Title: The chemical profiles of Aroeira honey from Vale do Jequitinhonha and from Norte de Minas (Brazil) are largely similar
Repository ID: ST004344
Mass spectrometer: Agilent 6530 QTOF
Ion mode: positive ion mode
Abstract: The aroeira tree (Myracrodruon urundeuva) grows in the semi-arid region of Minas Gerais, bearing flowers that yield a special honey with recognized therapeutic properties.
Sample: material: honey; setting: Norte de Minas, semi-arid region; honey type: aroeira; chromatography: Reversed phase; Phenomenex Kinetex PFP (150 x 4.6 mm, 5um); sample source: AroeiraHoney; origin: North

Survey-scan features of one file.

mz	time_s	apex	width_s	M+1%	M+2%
138.965	519	1.2e3	16	-	-
303.143	519	9.5e2	3	-	-
280.146	520	1.3e3	4	-	-
297.086	520	1.2e3	4	-	-
347.124	520	1.9e3	33	-	-
152.982	520	1.3e3	7	-	-
340.163	520	1.1e3	3	-	-
193.933	520	1.0e3	3	-	-
194.117	520	9.2e2	3	-	-
154.976	520	9.2e2	20	-	-
129.104	521	1.5e3	7	-	-
405.165	521	1.8e3	4	27	-
287.105	521	1.5e3	8	-	-
128.144	521	9.9e2	21	-	-
255.268	521	9.8e2	19	-	-
161.061	522	1.7e3	12	-	-
217.105	522	1.2e3	7	-	-
391.287	522	1.0e3	18	-	-
390.185	522	9.3e2	9	-	-
256.109	522	1.4e3	5	-	-
161.059	522	1.3e3	4	-	-
304.131	522	1.1e3	4	-	-
283.112	522	1.0e3	5	-	-
149.096	522	9.2e2	6	-	-
273.185	522	9.2e2	8	-	-
149.060	523	1.8e3	11	-	-
111.011	523	1.0e3	6	-	-
373.183	524	2.6e3	5	-	-
234.149	524	1.2e3	3	-	-
140.954	524	1.1e3	7	-	-
158.059	524	8.7e2	10	-	-
211.087	525	1.9e3	5	-	-
349.136	525	1.5e3	4	-	-
271.108	525	2.0e3	5	-	-
261.131	525	1.6e3	11	-	-
349.098	525	1.1e3	16	-	-
116.932	526	1.4e3	15	-	-
127.072	526	1.3e3	11	-	-
127.039	526	1.0e3	6	-	-
122.054	526	1.4e3	6	-	-
319.132	526	1.3e3	8	-	-
111.044	526	9.8e2	23	-	-
329.174	527	1.4e3	5	-	-
234.146	527	1.1e3	4	-	-
140.959	527	1.0e3	3	-	-
201.124	527	9.0e2	3	-	-
194.119	527	8.5e2	15	-	-
266.129	527	2.4e3	4	-	-
279.156	527	1.1e3	8	-	-
229.067	527	1.1e3	13	-	-
166.961	527	1.0e3	18	-	-
149.062	528	1.7e3	10	-	-
108.080	528	1.6e3	32	-	-
499.145	528	1.2e3	5	-	-
236.150	528	8.5e2	7	-	-
347.085	529	1.7e3	18	-	-
209.117	529	1.4e3	4	-	-
356.153	529	1.2e3	4	-	-
139.074	529	8.6e2	4	-	-
259.111	529	1.8e3	4	-	-
136.112	529	1.4e3	8	-	-
234.150	529	1.2e3	31	-	-
211.148	529	1.2e3	6	-	-
123.117	530	1.2e3	6	-	-
351.094	530	1.2e3	8	-	-
169.122	530	1.2e3	2	-	-
376.195	530	9.7e2	4	-	-
151.111	530	9.1e2	16	-	-
141.003	530	9.6e2	9	-	-
554.969	530	8.5e2	4	-	-
387.150	531	1.1e3	5	-	-
240.977	531	1.0e3	9	-	-
309.126	531	1.0e3	10	-	-
329.112	531	9.4e2	5	-	-
425.148	532	3.1e3	3	-	-
253.028	532	2.0e3	6	-	-
345.044	532	1.7e3	9	-	-
107.049	532	1.2e3	7	-	-
943.993	532	1.1e3	9	-	-
360.106	532	1.0e3	5	-	-
140.959	532	8.5e2	4	-	-
264.980	532	2.7e3	6	-	-
136.076	532	2.4e3	5	-	-
238.982	532	2.3e3	4	-	-
223.003	532	2.1e3	4	-	-
313.175	532	1.7e3	4	-	-
210.963	532	1.4e3	5	-	-
143.047	532	1.3e3	5	-	-
245.078	532	1.0e3	8	-	-
175.005	532	1.0e3	4	-	-
401.082	532	9.6e2	4	-	-
138.105	532	9.4e2	3	-	-
102.507	532	9.3e2	5	-	-
209.113	532	9.0e2	2	-	-
133.031	532	8.6e2	4	-	-
425.054	533	2.8e3	5	-	-
118.981	533	2.8e3	7	-	-
401.033	533	2.7e3	4	-	-
369.084	533	2.3e3	5	-	-
238.979	533	2.1e3	8	-	-
393.299	533	1.8e3	13	-	-
431.070	533	1.7e3	5	-	-
365.106	533	1.7e3	4	-	-
629.093	533	1.7e3	3	-	-
449.076	533	1.6e3	4	-	-
483.034	533	1.5e3	3	-	-
399.127	533	1.2e3	25	-	-
119.049	533	1.2e3	7	-	-
356.149	533	1.1e3	3	-	-
569.150	533	1.0e3	2	-	-
285.000	533	1.0e3	5	-	-
805.133	533	1.0e3	3	-	-
363.083	533	9.9e2	3	-	-
370.087	533	9.6e2	4	-	-
211.143	533	8.8e2	5	-	-
278.973	533	8.6e2	7	-	-
223.062	533	8.5e2	4	-	-
135.045	533	3.3e3	7	-	-
403.071	533	2.9e3	4	-	-
607.110	533	2.7e3	3	35	-
254.953	533	2.3e3	6	-	-
315.157	533	2.2e3	8	-	-
223.001	533	2.2e3	5	-	-
501.045	533	1.6e3	4	-	-
193.018	533	1.6e3	4	-	-
147.985	533	1.6e3	5	-	-
681.224	533	1.5e3	3	-	-
105.041	533	1.5e3	4	-	-
108.057	533	1.2e3	4	-	-
148.992	533	1.1e3	7	-	-
243.117	533	1.1e3	5	-	-
256.949	533	1.1e3	4	-	-
219.049	533	1.0e3	3	-	-
373.184	534	2.8e3	4	-	-
156.034	534	2.3e3	4	-	-
148.989	534	1.1e3	7	-	-
251.009	534	9.7e2	5	-	-
104.108	534	9.3e2	17	-	-
321.095	534	9.2e2	3	-	-
384.194	534	8.6e2	10	-	-
334.108	534	1.9e3	35	-	-
225.034	534	1.8e3	6	-	-
228.033	534	1.4e3	5	-	-
207.031	534	1.3e3	6	-	-
170.532	534	1.2e3	4	-	-
210.987	534	1.1e3	7	-	-
441.297	534	1.1e3	6	-	-
123.043	534	9.5e2	8	-	-
349.105	534	9.1e2	6	-	-
345.151	534	9.0e2	8	-	-
287.115	534	8.6e2	5	-	-
305.153	535	1.8e3	6	-	-
115.055	535	1.2e3	5	-	-
535.238	535	9.7e2	4	-	-
285.124	535	3.4e3	5	27	-
195.092	535	1.3e3	3	-	-
162.111	535	8.7e2	15	-	-
189.039	535	8.5e2	5	-	-
143.070	535	8.5e2	7	-	-
129.102	536	1.4e3	16	-	-
201.126	536	9.2e2	7	-	-
315.154	536	1.5e3	5	-	-
175.121	536	1.3e3	4	-	-
223.066	536	1.0e3	10	-	-
343.133	536	9.0e2	12	-	-
130.065	537	3.0e3	5	-	-
329.166	537	1.5e3	4	-	-
267.122	537	1.2e3	5	-	-
117.072	537	9.5e2	4	-	-
151.076	537	8.9e2	8	-	-
109.028	537	9.7e2	22	-	-
281.101	537	9.5e2	4	-	-
133.065	538	1.3e3	4	-	-
124.040	538	9.6e2	9	-	-
123.080	538	9.5e2	4	-	-
327.201	538	2.6e3	5	-	-
118.065	538	1.6e3	5	-	-
344.229	538	1.1e3	3	-	-
233.135	538	1.1e3	11	-	-
204.982	538	8.9e2	2	-	-
365.165	539	1.1e3	4	-	-
117.057	539	2.1e3	5	-	-
317.117	539	1.1e3	11	-	-
104.049	539	1.1e3	5	-	-
264.124	540	1.2e3	3	-	-
365.106	540	1.0e3	13	-	-
123.117	540	9.9e2	5	-	-
274.104	540	9.3e2	4	-	-
153.131	540	2.3e3	4	-	-
351.135	540	1.8e3	5	-	-
228.129	540	1.2e3	6	-	-
239.121	540	1.2e3	2	-	-
384.157	540	1.1e3	20	-	-
135.118	541	3.1e3	5	-	-
218.118	541	1.9e3	7	-	-
207.034	541	1.3e3	6	-	-
325.073	541	9.7e2	3	-	-
195.157	541	1.6e3	5	-	-
303.105	542	2.9e3	5	20	-
133.100	542	1.2e3	6	-	-
141.002	542	1.0e3	8	-	-
289.094	542	9.9e2	5	-	-
391.284	542	9.6e2	17	-	-
216.981	542	9.1e2	16	-	-
245.138	542	2.5e3	5	-	-
393.295	542	1.3e3	3	-	-
217.106	542	1.1e3	8	-	-
225.110	543	9.9e2	7	-	-
221.117	543	9.6e2	4	-	-
333.145	543	3.0e3	7	-	-
123.117	543	1.1e3	18	-	-
363.163	544	3.2e3	5	17	-
122.968	544	9.1e2	12	-	-
165.090	544	9.0e2	5	-	-
299.103	544	2.2e3	5	-	-
265.024	544	1.2e3	19	-	-
186.148	544	1.0e3	10	-	-
329.116	544	1.0e3	4	-	-
149.061	545	1.5e3	5	-	-
273.221	545	9.3e2	5	-	-
317.112	545	8.5e2	6	-	-
305.152	546	1.1e3	4	-	-
273.186	546	9.3e2	11	-	-
124.038	546	9.1e2	8	-	-
363.111	546	1.0e3	11	-	-
140.955	546	9.9e2	7	-	-
217.110	546	9.7e2	6	-	-
166.959	546	9.5e2	15	-	-
119.089	546	9.1e2	4	-	-
285.125	547	3.4e3	3	-	-
149.058	547	1.9e3	4	-	-
102.944	547	1.1e3	4	-	-
150.112	547	9.8e2	6	-	-
305.157	547	1.7e3	17	-	-
179.068	547	9.9e2	3	-	-
407.180	547	9.5e2	6	-	-
329.175	548	2.1e3	7	-	-
152.981	548	1.1e3	34	-	-
267.122	548	9.3e2	5	-	-
265.023	548	1.3e3	8	-	-
233.139	548	9.2e2	3	-	-
112.007	548	9.1e2	6	-	-
299.162	548	8.7e2	6	-	-
366.115	548	8.7e2	4	-	-
122.053	548	8.6e2	8	-	-
223.096	549	2.0e3	4	-	-
140.959	549	1.1e3	6	-	-
201.124	549	1.1e3	3	-	-
345.148	549	1.1e3	15	-	-
455.154	550	3.5e3	4	17	-
347.122	550	2.3e3	8	-	-
309.125	550	1.9e3	6	-	-
357.208	550	1.1e3	5	-	-
109.031	550	1.0e3	7	-	-
162.114	550	1.0e3	8	-	-
105.037	550	9.1e2	4	-	-
151.112	550	8.6e2	17	-	-
121.029	550	2.7e3	57	-	-
186.151	550	1.0e3	3	-	-
144.081	550	9.5e2	9	-	-
149.063	551	1.8e3	3	-	-
313.120	551	1.3e3	10	-	-
351.092	551	1.0e3	7	-	-
138.965	551	8.7e2	15	-	-
114.090	551	1.9e3	4	-	-
111.081	551	1.7e3	7	-	-
151.037	551	1.2e3	6	-	-
120.090	551	1.1e3	3	-	-
372.191	551	9.5e2	3	-	-
176.988	551	9.1e2	6	-	-
275.150	551	8.7e2	8	-	-
271.065	552	2.3e3	5	-	-
455.212	552	2.1e3	3	-	-
289.076	552	2.0e3	5	-	-
136.116	552	1.9e3	7	-	-
379.147	552	1.3e3	6	-	-
415.238	552	1.3e3	3	-	-
267.062	552	1.3e3	10	-	-
225.063	552	1.2e3	5	-	-
194.153	552	1.1e3	5	-	-
122.972	552	9.1e2	3	-	-
255.091	552	3.1e3	4	-	-
239.112	552	3.0e3	4	-	-
321.033	552	2.6e3	3	-	-
279.046	552	2.6e3	3	-	-
143.001	552	2.4e3	5	-	-
541.226	552	2.3e3	4	-	-
181.107	552	2.2e3	4	-	-
323.031	552	2.1e3	3	-	-
387.170	552	2.0e3	4	-	-
261.036	552	2.0e3	4	-	-
253.053	552	2.0e3	4	-	-
105.070	552	2.0e3	4	-	-
383.299	552	1.9e3	5	-	-
119.087	552	1.7e3	5	-	-
478.234	552	1.7e3	3	-	-
237.078	552	1.4e3	5	-	-
199.117	552	1.4e3	3	-	-
208.124	552	1.3e3	4	-	-
124.992	552	1.2e3	4	-	-
551.253	552	1.1e3	3	-	-
431.207	552	1.1e3	3	-	-
223.065	552	1.1e3	6	-	-
331.061	552	9.6e2	5	-	-
533.266	552	9.0e2	2	-	-
243.024	553	1.9e3	5	-	-
111.011	553	1.5e3	6	-	-
191.076	553	1.4e3	4	-	-
393.124	553	1.3e3	4	-	-
509.174	553	1.1e3	4	-	-
281.047	553	1.0e3	5	-	-
133.104	553	9.3e2	4	-	-
399.259	553	8.9e2	3	-	-
439.235	553	8.7e2	4	-	-
109.102	553	2.6e3	5	-	-
297.241	553	1.8e3	29	-	-
231.085	553	1.0e3	5	-	-
109.074	553	1.0e3	4	-	-
179.071	553	9.3e2	9	-	-
318.109	553	9.2e2	5	-	-
116.929	554	1.2e3	4	-	-
211.086	554	1.1e3	4	-	-
273.184	554	1.1e3	7	-	-
150.111	554	9.7e2	14	-	-
399.122	554	9.3e2	10	-	-
147.055	555	2.3e3	5	-	-
259.117	555	1.1e3	3	-	-
333.152	555	1.1e3	4	-	-
257.099	555	1.6e3	8	-	-
245.079	555	1.1e3	4	-	-
233.136	555	1.0e3	9	-	-
165.055	555	9.5e2	8	-	-
365.112	555	9.4e2	6	-	-
303.143	556	1.9e3	5	-	-
228.103	556	1.2e3	10	-	-
255.112	556	8.9e2	5	-	-
141.038	556	1.6e3	14	-	-
285.126	556	1.2e3	5	-	-
109.065	556	1.0e3	2	-	-
175.920	556	9.7e2	6	-	-
144.067	557	3.2e3	4	-	-
319.171	557	2.0e3	6	-	-
161.060	557	1.6e3	46	-	-
124.038	557	1.3e3	7	-	-
158.097	557	1.2e3	9	-	-
217.107	557	1.0e3	14	-	-
267.115	557	8.7e2	4	-	-
311.134	557	8.6e2	3	-	-
473.829	557	8.5e2	10	-	-
287.104	557	2.3e3	5	-	-
285.123	557	2.2e3	4	-	-
169.077	557	1.9e3	5	-	-
441.802	557	1.4e3	34	-	-
309.126	557	1.4e3	19	-	-
158.155	557	1.0e3	7	-	-
289.164	558	2.5e3	6	-	-
271.087	558	2.1e3	3	-	-
411.163	558	1.2e3	6	-	-
336.111	558	1.1e3	7	-	-
215.082	558	3.1e3	5	-	-
303.138	558	1.4e3	4	-	-
289.123	558	1.3e3	3	-	-
170.996	558	1.3e3	10	-	-
105.035	558	8.7e2	5	-	-
141.956	559	9.9e2	6	-	-
313.122	559	8.9e2	5	-	-
126.015	559	8.8e2	9	-	-
129.102	559	1.4e3	17	-	-
289.126	559	1.3e3	10	-	-
137.062	559	1.2e3	4	-	-
137.964	559	1.1e3	32	-	-
153.139	559	1.0e3	5	-	-
194.121	559	9.6e2	7	-	-
351.101	560	1.8e3	7	-	-
153.135	560	1.2e3	7	-	-
144.102	560	9.6e2	9	-	-
217.103	560	1.4e3	8	-	-
279.160	560	1.3e3	18	-	-
127.037	560	1.1e3	5	-	-
216.982	560	1.1e3	11	-	-
234.149	560	1.0e3	2	-	-
201.124	561	1.0e3	11	-	-
389.179	561	8.7e2	5	-	-
347.121	561	1.9e3	13	-	-
237.114	561	1.4e3	3	-	-
216.126	561	1.1e3	12	-	-
136.048	562	3.5e3	7	-	-
147.984	562	9.9e2	5	-	-
153.029	562	1.2e3	6	-	-
317.114	562	9.6e2	4	-	-
439.158	562	9.2e2	5	-	-
108.056	562	8.5e2	3	-	-
286.201	563	3.3e3	6	-	-
107.050	563	2.5e3	5	-	-
114.093	563	1.7e3	14	-	-
399.126	563	1.3e3	19	-	-
379.099	563	1.2e3	4	-	-
172.062	563	9.6e2	6	-	-
141.004	563	9.2e2	4	-	-
276.956	563	8.5e2	4	-	-
